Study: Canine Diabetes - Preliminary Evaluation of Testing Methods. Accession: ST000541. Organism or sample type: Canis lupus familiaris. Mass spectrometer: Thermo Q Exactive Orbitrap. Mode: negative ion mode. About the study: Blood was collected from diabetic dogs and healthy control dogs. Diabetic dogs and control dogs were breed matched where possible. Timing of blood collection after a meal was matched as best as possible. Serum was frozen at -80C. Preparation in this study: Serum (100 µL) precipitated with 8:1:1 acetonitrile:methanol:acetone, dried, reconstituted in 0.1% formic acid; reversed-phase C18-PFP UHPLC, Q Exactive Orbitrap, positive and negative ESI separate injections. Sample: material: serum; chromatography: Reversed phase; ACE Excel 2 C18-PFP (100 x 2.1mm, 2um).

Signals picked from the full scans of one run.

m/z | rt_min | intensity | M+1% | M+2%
322.971 | 1.89 | 3.4e4 | - | -
111.020 | 1.89 | 3.0e4 | - | -
217.016 | 1.89 | 2.9e4 | - | -
219.012 | 1.89 | 2.8e4 | - | -
197.040 | 1.90 | 3.3e5 | - | -
166.051 | 1.90 | 6.4e4 | - | -
259.007 | 1.90 | 4.6e4 | - | -
213.002 | 1.90 | 3.2e4 | - | -
292.890 | 1.90 | 3.1e4 | - | -
145.062 | 1.92 | 4.5e4 | - | -
195.811 | 1.93 | 1.1e5 | - | -
255.822 | 1.93 | 8.8e4 | - | -
197.808 | 1.94 | 1.3e5 | - | -
257.819 | 1.94 | 8.1e4 | - | -
218.994 | 1.94 | 3.7e4 | - | -
116.035 | 1.97 | 1.4e5 | - | -
183.041 | 1.97 | 1.3e5 | - | -
139.051 | 1.97 | 1.1e5 | - | -
227.031 | 1.97 | 5.6e4 | - | -
247.057 | 1.97 | 3.6e4 | - | -
173.093 | 1.97 | 3.5e4 | - | -
173.045 | 1.98 | 7.9e4 | - | -
181.025 | 1.98 | 5.7e4 | - | -
221.054 | 2.00 | 1.5e5 | - | -
137.047 | 2.00 | 6.8e4 | - | -
265.044 | 2.00 | 5.4e4 | - | -
278.939 | 2.00 | 5.2e4 | - | -
283.025 | 2.00 | 4.7e4 | - | -
136.028 | 2.00 | 4.3e4 | - | -
197.056 | 2.00 | 4.2e4 | - | -
280.937 | 2.00 | 3.3e4 | - | -
181.037 | 2.01 | 2.2e5 | - | -
89.075 | 2.01 | 1.1e5 | - | -
203.019 | 2.01 | 8.3e4 | - | -
171.008 | 2.01 | 6.0e4 | - | -
186.992 | 2.01 | 5.9e4 | - | -
125.022 | 2.01 | 5.8e4 | - | -
271.032 | 2.01 | 5.2e4 | - | -
121.030 | 2.01 | 4.4e4 | - | -
79.957 | 2.02 | 3.7e4 | - | -
73.029 | 2.04 | 5.0e4 | - | -
158.993 | 2.04 | 4.1e4 | - | -
304.914 | 2.04 | 3.3e4 | - | -
115.004 | 2.05 | 1.8e5 | - | -
88.901 | 2.05 | 5.5e4 | - | -
206.994 | 2.05 | 5.4e4 | - | -
330.923 | 2.05 | 3.7e4 | - | -
142.998 | 2.05 | 3.2e4 | - | -
272.986 | 2.05 | 2.8e4 | - | -
141.003 | 2.06 | 1.7e5 | - | -
129.019 | 2.06 | 1.4e5 | - | -
250.984 | 2.08 | 1.0e5 | - | -
153.032 | 2.08 | 4.7e4 | - | -
141.011 | 2.09 | 3.4e4 | - | -
232.998 | 2.12 | 4.6e5 | 6 | -
147.030 | 2.12 | 3.2e5 | 3 | -
215.017 | 2.12 | 2.3e5 | - | -
276.988 | 2.12 | 1.6e5 | - | -
229.069 | 2.12 | 1.2e5 | - | -
160.999 | 2.12 | 1.2e5 | - | -
202.964 | 2.12 | 1.0e5 | - | -
300.985 | 2.12 | 7.0e4 | - | -
193.010 | 2.12 | 6.9e4 | - | -
239.015 | 2.12 | 6.9e4 | - | -
291.040 | 2.12 | 6.4e4 | - | -
298.079 | 2.12 | 5.4e4 | - | -
215.073 | 2.12 | 4.3e4 | - | -
222.969 | 2.12 | 3.7e4 | - | -
162.996 | 2.12 | 3.6e4 | - | -
222.989 | 2.12 | 3.4e4 | - | -
246.956 | 2.12 | 2.9e4 | - | -
140.011 | 2.13 | 1.5e5 | - | -
297.009 | 2.13 | 4.8e4 | - | -
175.025 | 2.13 | 3.4e4 | - | -
330.094 | 2.14 | 1.6e5 | 14 | -
354.060 | 2.14 | 1.3e5 | - | -
360.141 | 2.14 | 8.4e4 | - | -
318.094 | 2.14 | 4.1e4 | - | -
392.094 | 2.15 | 2.3e5 | 14 | -
375.068 | 2.15 | 1.5e5 | - | -
285.073 | 2.15 | 1.4e5 | - | -
396.108 | 2.15 | 1.3e5 | - | -
370.086 | 2.15 | 1.2e5 | - | -
205.035 | 2.15 | 1.2e5 | - | -
374.084 | 2.15 | 9.0e4 | - | -
414.076 | 2.15 | 6.3e4 | - | -
241.012 | 2.15 | 5.6e4 | - | -
284.089 | 2.15 | 5.5e4 | - | -
231.099 | 2.15 | 5.0e4 | - | -
300.084 | 2.15 | 4.1e4 | - | -
331.078 | 2.15 | 3.5e4 | - | -
202.970 | 2.18 | 5.1e4 | - | -
188.056 | 2.20 | 2.6e5 | 7 | -
262.060 | 2.20 | 1.7e5 | - | -
226.083 | 2.20 | 1.3e5 | - | -
216.099 | 2.20 | 7.5e4 | - | -
362.084 | 2.20 | 4.8e4 | - | -
248.960 | 2.20 | 4.0e4 | - | -
288.950 | 2.20 | 4.0e4 | - | -
131.998 | 2.20 | 3.9e4 | - | -
345.057 | 2.20 | 3.7e4 | - | -
306.094 | 2.20 | 3.4e4 | - | -
286.933 | 2.20 | 3.2e4 | - | -
260.045 | 2.21 | 2.0e5 | 12 | -
276.017 | 2.21 | 1.8e5 | 11 | -
145.037 | 2.21 | 1.5e5 | - | -
174.077 | 2.21 | 1.5e5 | 6 | -
133.051 | 2.21 | 1.4e5 | - | -
198.075 | 2.21 | 7.3e4 | - | -
274.002 | 2.21 | 7.2e4 | - | -
242.028 | 2.21 | 5.6e4 | - | -
284.025 | 2.21 | 5.4e4 | - | -
222.044 | 2.21 | 5.1e4 | - | -
235.032 | 2.21 | 5.1e4 | - | -
264.057 | 2.21 | 4.9e4 | - | -
147.066 | 2.21 | 4.8e4 | - | -
158.082 | 2.21 | 4.6e4 | - | -
197.022 | 2.21 | 4.5e4 | - | -
328.033 | 2.21 | 4.1e4 | - | -
377.150 | 2.21 | 4.0e4 | - | -
170.871 | 2.21 | 3.9e4 | - | -
462.240 | 2.21 | 3.7e4 | - | -
304.035 | 2.21 | 3.3e4 | - | -
255.960 | 2.21 | 3.0e4 | - | -
144.067 | 2.21 | 2.9e4 | - | -
198.038 | 2.22 | 1.2e5 | - | -
88.040 | 2.22 | 1.1e5 | - | -
181.013 | 2.22 | 6.7e4 | - | -
215.033 | 2.22 | 6.2e4 | - | -
97.004 | 2.22 | 5.0e4 | - | -
265.988 | 2.22 | 5.0e4 | - | -
136.932 | 2.22 | 4.0e4 | - | -
145.051 | 2.22 | 3.9e4 | - | -
260.009 | 2.22 | 3.4e4 | - | -
188.104 | 2.23 | 1.2e5 | - | -
89.075 | 2.23 | 7.5e4 | - | -
152.047 | 2.23 | 6.3e4 | - | -
278.099 | 2.23 | 5.8e4 | - | -
188.009 | 2.23 | 3.9e4 | - | -
231.895 | 2.23 | 3.7e4 | - | -
160.842 | 2.25 | 4.1e5 | 2 | 92
164.836 | 2.25 | 1.3e5 | - | -
129.056 | 2.25 | 7.3e4 | - | -
178.978 | 2.25 | 4.8e4 | - | -
206.049 | 2.25 | 3.3e4 | - | -
219.077 | 2.26 | 1.6e5 | - | -
158.847 | 2.26 | 3.1e4 | - | -
88.901 | 2.27 | 3.8e4 | - | -
228.996 | 2.29 | 3.6e5 | - | -
73.029 | 2.29 | 3.2e5 | - | -
185.007 | 2.29 | 2.4e5 | - | -
88.965 | 2.29 | 2.2e5 | - | -
99.009 | 2.29 | 1.5e5 | - | -
174.977 | 2.29 | 1.1e5 | - | -
139.001 | 2.29 | 1.0e5 | - | -
257.028 | 2.29 | 9.9e4 | - | -
206.989 | 2.29 | 7.5e4 | - | -
244.961 | 2.29 | 5.6e4 | - | -
334.957 | 2.29 | 5.4e4 | - | -
160.918 | 2.29 | 5.3e4 | - | -
290.967 | 2.29 | 5.0e4 | - | -
236.968 | 2.29 | 3.7e4 | - | -
176.975 | 2.29 | 3.4e4 | - | -
260.934 | 2.29 | 3.2e4 | - | -
196.960 | 2.29 | 2.9e4 | - | -
243.048 | 2.30 | 1.3e5 | - | -
250.978 | 2.30 | 4.0e4 | - | -
222.989 | 2.31 | 5.0e4 | - | -
196.061 | 2.31 | 4.5e4 | - | -
216.993 | 2.31 | 3.2e4 | - | -
215.017 | 2.32 | 4.4e5 | 7 | 2
232.998 | 2.32 | 3.9e5 | 7 | -
242.078 | 2.32 | 3.6e5 | 11 | -
229.069 | 2.32 | 3.5e5 | - | -
332.073 | 2.32 | 3.5e5 | 13 | -
288.084 | 2.32 | 3.1e5 | 12 | -
160.999 | 2.32 | 2.2e5 | - | -
276.988 | 2.32 | 2.0e5 | - | -
215.073 | 2.32 | 1.5e5 | - | -
291.040 | 2.32 | 1.1e5 | - | -
88.899 | 2.32 | 9.4e4 | - | -
89.075 | 2.32 | 9.3e4 | - | -
346.125 | 2.32 | 8.8e4 | - | -
202.964 | 2.32 | 8.2e4 | - | -
278.055 | 2.32 | 7.9e4 | - | -
378.079 | 2.32 | 7.8e4 | - | -
320.977 | 2.32 | 7.8e4 | - | -
162.995 | 2.32 | 7.4e4 | - | -
222.969 | 2.32 | 6.1e4 | - | -
239.015 | 2.32 | 5.9e4 | - | -
193.010 | 2.32 | 5.8e4 | - | -
300.985 | 2.32 | 5.5e4 | - | -
214.077 | 2.32 | 5.0e4 | - | -
246.955 | 2.32 | 4.7e4 | - | -
299.917 | 2.32 | 3.9e4 | - | -
400.061 | 2.32 | 3.9e4 | - | -
297.056 | 2.32 | 3.0e4 | - | -
210.972 | 2.34 | 6.4e4 | - | -
310.065 | 2.34 | 3.7e4 | - | -
283.005 | 2.34 | 2.9e4 | - | -
147.066 | 2.35 | 5.3e4 | - | -
102.056 | 2.38 | 1.4e5 | - | -
145.062 | 2.39 | 2.7e5 | 9 | -
190.928 | 2.39 | 2.5e5 | - | -
198.936 | 2.39 | 1.4e5 | 6 | -
197.808 | 2.39 | 5.3e4 | - | -
257.819 | 2.39 | 4.7e4 | - | -
195.811 | 2.39 | 3.8e4 | - | -
213.049 | 2.39 | 2.9e4 | - | -
232.903 | 2.40 | 2.7e5 | - | -
188.913 | 2.40 | 2.2e5 | - | -
89.011 | 2.40 | 1.8e5 | - | -
322.898 | 2.40 | 1.7e5 | - | -
255.822 | 2.40 | 4.9e4 | - | -
304.914 | 2.40 | 3.9e4 | - | -
260.897 | 2.40 | 3.1e4 | - | -
302.898 | 2.42 | 3.0e4 | - | -
170.942 | 2.43 | 3.3e4 | - | -
154.974 | 2.43 | 2.9e4 | - | -
219.014 | 2.44 | 1.4e5 | - | -
263.003 | 2.44 | 9.5e4 | - | -
150.018 | 2.45 | 8.1e4 | - | -
280.983 | 2.45 | 5.8e4 | - | -
208.985 | 2.45 | 5.2e4 | - | -
265.019 | 2.45 | 4.4e4 | - | -
152.023 | 2.47 | 9.2e4 | - | -
201.124 | 2.47 | 4.8e4 | - | -
187.003 | 2.47 | 4.8e4 | - | -
214.022 | 2.47 | 4.1e4 | - | -
174.077 | 2.48 | 2.6e5 | 9 | -
132.995 | 2.48 | 2.2e5 | - | -
148.955 | 2.48 | 2.1e5 | - | -
210.972 | 2.48 | 9.3e4 | - | -
284.025 | 2.48 | 6.9e4 | - | -
249.007 | 2.48 | 6.8e4 | - | -
97.004 | 2.48 | 6.7e4 | - | -
266.945 | 2.48 | 5.7e4 | - | -
131.999 | 2.48 | 4.7e4 | - | -
190.072 | 2.48 | 4.5e4 | - | -
282.010 | 2.48 | 4.3e4 | - | -
231.955 | 2.48 | 3.7e4 | - | -
353.994 | 2.48 | 3.2e4 | - | -
266.063 | 2.48 | 3.0e4 | - | -
288.950 | 2.48 | 2.9e4 | - | -
304.035 | 2.48 | 2.9e4 | - | -
130.087 | 2.49 | 4.2e5 | 7 | -
72.992 | 2.49 | 3.5e5 | - | -
276.017 | 2.49 | 2.2e5 | 12 | -
183.033 | 2.49 | 2.1e5 | 5 | -
144.030 | 2.49 | 1.7e5 | - | -
198.075 | 2.49 | 9.9e4 | - | -
385.046 | 2.49 | 7.4e4 | - | -
215.033 | 2.49 | 6.8e4 | - | -
265.989 | 2.49 | 6.7e4 | - | -
328.033 | 2.49 | 6.3e4 | - | -
462.240 | 2.49 | 4.9e4 | - | -
170.871 | 2.49 | 4.3e4 | - | -
377.151 | 2.49 | 4.1e4 | - | -
255.960 | 2.49 | 3.8e4 | - | -
252.907 | 2.49 | 3.5e4 | - | -
209.976 | 2.49 | 3.2e4 | - | -
186.077 | 2.49 | 3.2e4 | - | -
290.046 | 2.49 | 3.0e4 | - | -
126.881 | 2.49 | 2.9e4 | - | -
279.036 | 2.49 | 2.8e4 | - | -
173.020 | 2.51 | 1.3e5 | - | -
129.056 | 2.51 | 1.2e5 | - | -
127.015 | 2.51 | 1.1e5 | - | -
274.002 | 2.51 | 7.1e4 | - | -
146.082 | 2.51 | 6.3e4 | - | -
175.025 | 2.51 | 4.7e4 | - | -
129.031 | 2.51 | 4.5e4 | - | -
197.022 | 2.51 | 3.6e4 | - | -
145.051 | 2.51 | 3.4e4 | - | -
172.868 | 2.51 | 3.0e4 | - | -
260.045 | 2.52 | 2.2e5 | 12 | -
129.019 | 2.52 | 1.2e5 | - | -
290.971 | 2.54 | 7.1e4 | - | -
208.917 | 2.54 | 6.1e4 | - | -
111.009 | 2.54 | 3.1e4 | - | -
73.029 | 2.55 | 6.7e4 | - | -
188.986 | 2.55 | 3.8e4 | - | -
301.000 | 2.56 | 1.7e5 | - | -
180.881 | 2.56 | 2.9e4 | - | -
344.990 | 2.58 | 1.9e5 | 14 | -
89.075 | 2.58 | 1.3e5 | - | -
173.009 | 2.58 | 1.3e5 | - | -
164.058 | 2.58 | 9.9e4 | - | -
230.997 | 2.59 | 3.2e5 | 9 | -
150.963 | 2.59 | 9.3e4 | - | -
135.045 | 2.59 | 4.5e4 | - | -
295.013 | 2.59 | 3.9e4 | - | -
215.002 | 2.59 | 3.5e4 | - | -
362.970 | 2.59 | 3.4e4 | - | -
450.950 | 2.60 | 3.7e4 | - | -
128.072 | 2.61 | 8.3e4 | - | -
88.899 | 2.61 | 7.9e4 | - | -
148.924 | 2.63 | 4.3e5 | 4 | 100
188.002 | 2.63 | 1.4e5 | - | -
155.083 | 2.63 | 6.5e4 | - | -
238.931 | 2.64 | 2.9e4 | - | -
390.090 | 2.67 | 3.4e4 | - | -
218.057 | 2.68 | 3.5e4 | - | -
292.140 | 2.70 | 4.4e4 | - | -
256.901 | 2.70 | 2.9e4 | - | -
144.945 | 2.71 | 3.5e4 | - | -
225.017 | 2.72 | 5.9e4 | - | -
271.094 | 2.72 | 3.4e4 | - | -
147.066 | 2.73 | 6.3e4 | - | -
88.902 | 2.73 | 4.4e4 | - | -
195.811 | 2.73 | 3.4e4 | - | -
361.089 | 2.73 | 3.3e4 | - | -
194.049 | 2.75 | 4.6e4 | - | -
206.973 | 2.75 | 3.9e4 | - | -
333.058 | 2.80 | 1.4e5 | 7 | -
254.884 | 2.80 | 3.1e4 | - | -
150.983 | 2.80 | 3.0e4 | - | -
243.062 | 2.82 | 1.9e5 | 10 | -
289.068 | 2.82 | 1.4e5 | 12 | -
279.039 | 2.82 | 6.8e4 | - | -
136.910 | 2.82 | 3.0e4 | - | -
167.046 | 2.86 | 2.4e5 | 7 | -
304.915 | 2.87 | 4.9e4 | - | -
170.942 | 2.88 | 3.5e4 | - | -
137.036 | 2.90 | 4.4e5 | 6 | -
298.917 | 2.90 | 2.4e5 | 16 | 6
292.070 | 2.90 | 9.4e4 | - | -
392.095 | 2.90 | 9.0e4 | - | -
92.928 | 2.90 | 5.3e4 | - | -
183.041 | 2.90 | 3.5e4 | - | -
334.877 | 2.90 | 2.9e4 | - | -
190.928 | 2.91 | 2.4e5 | - | -
375.068 | 2.91 | 7.1e4 | - | -
160.044 | 2.91 | 5.1e4 | - | -
257.819 | 2.91 | 4.8e4 | - | -
210.972 | 2.91 | 3.9e4 | - | -
346.089 | 2.91 | 3.7e4 | - | -
285.073 | 2.91 | 3.2e4 | - | -
414.076 | 2.91 | 3.0e4 | - | -
328.908 | 2.92 | 4.5e4 | - | -
212.967 | 2.92 | 2.9e4 | - | -
170.833 | 2.92 | 2.8e4 | - | -
146.939 | 2.94 | 1.7e5 | - | -
147.066 | 2.94 | 6.2e4 | - | -
308.915 | 2.94 | 3.4e4 | - | -
202.941 | 2.95 | 2.3e5 | - | -
203.983 | 2.95 | 3.7e4 | - | -
246.945 | 2.99 | 3.9e4 | - | -
89.075 | 3.00 | 1.4e5 | - | -
88.899 | 3.00 | 9.0e4 | - | -
292.140 | 3.00 | 7.3e4 | - | -
88.902 | 3.00 | 4.6e4 | - | -
382.135 | 3.00 | 3.7e4 | - | -
229.034 | 3.00 | 3.5e4 | - | -
235.022 | 3.02 | 1.1e5 | 7 | -
202.969 | 3.02 | 5.8e4 | - | -
279.012 | 3.02 | 5.6e4 | - | -
296.993 | 3.02 | 4.3e4 | - | -
224.994 | 3.02 | 2.9e4 | - | -
121.030 | 3.03 | 1.3e5 | - | -
233.103 | 3.03 | 2.9e4 | - | -
192.070 | 3.05 | 1.1e5 | - | -
117.056 | 3.05 | 5.4e4 | - | -
145.051 | 3.06 | 3.2e4 | - | -
263.939 | 3.07 | 3.8e4 | 20 | -
115.040 | 3.08 | 2.4e5 | 4 | -
197.808 | 3.08 | 4.4e4 | - | -
147.066 | 3.10 | 5.8e4 | - | -
255.822 | 3.10 | 5.2e4 | - | -
244.929 | 3.13 | 3.1e4 | - | -
88.901 | 3.14 | 6.0e4 | - | -
102.949 | 3.14 | 3.2e4 | - | -
172.061 | 3.15 | 9.9e4 | - | -
88.899 | 3.18 | 1.2e5 | - | -
344.880 | 3.18 | 5.8e4 | - | -
197.031 | 3.20 | 1.4e5 | - | -
312.895 | 3.20 | 3.9e4 | - | -
167.021 | 3.21 | 5.8e4 | - | -
302.898 | 3.21 | 2.8e4 | - | -
88.965 | 3.23 | 2.0e5 | - | -
271.093 | 3.23 | 4.8e4 | - | -
180.900 | 3.23 | 4.7e4 | - | -
361.089 | 3.23 | 3.4e4 | - | -
216.939 | 3.26 | 3.4e4 | - | -
118.992 | 3.33 | 3.7e4 | - | -
111.973 | 3.34 | 4.5e4 | - | -
192.070 | 3.36 | 1.2e5 | - | -
256.955 | 3.36 | 6.1e4 | - | -
132.995 | 3.37 | 3.0e5 | - | -
210.972 | 3.37 | 1.7e5 | - | -
147.066 | 3.37 | 1.5e5 | - | -
266.945 | 3.37 | 8.3e4 | - | -
323.981 | 3.37 | 5.4e4 | - | -
205.038 | 3.37 | 5.2e4 | - | -
212.968 | 3.37 | 4.9e4 | - | -
296.058 | 3.37 | 4.8e4 | - | -
102.020 | 3.37 | 3.7e4 | - | -
306.012 | 3.37 | 3.6e4 | - | -
231.895 | 3.37 | 3.6e4 | - | -
314.052 | 3.37 | 3.3e4 | - | -
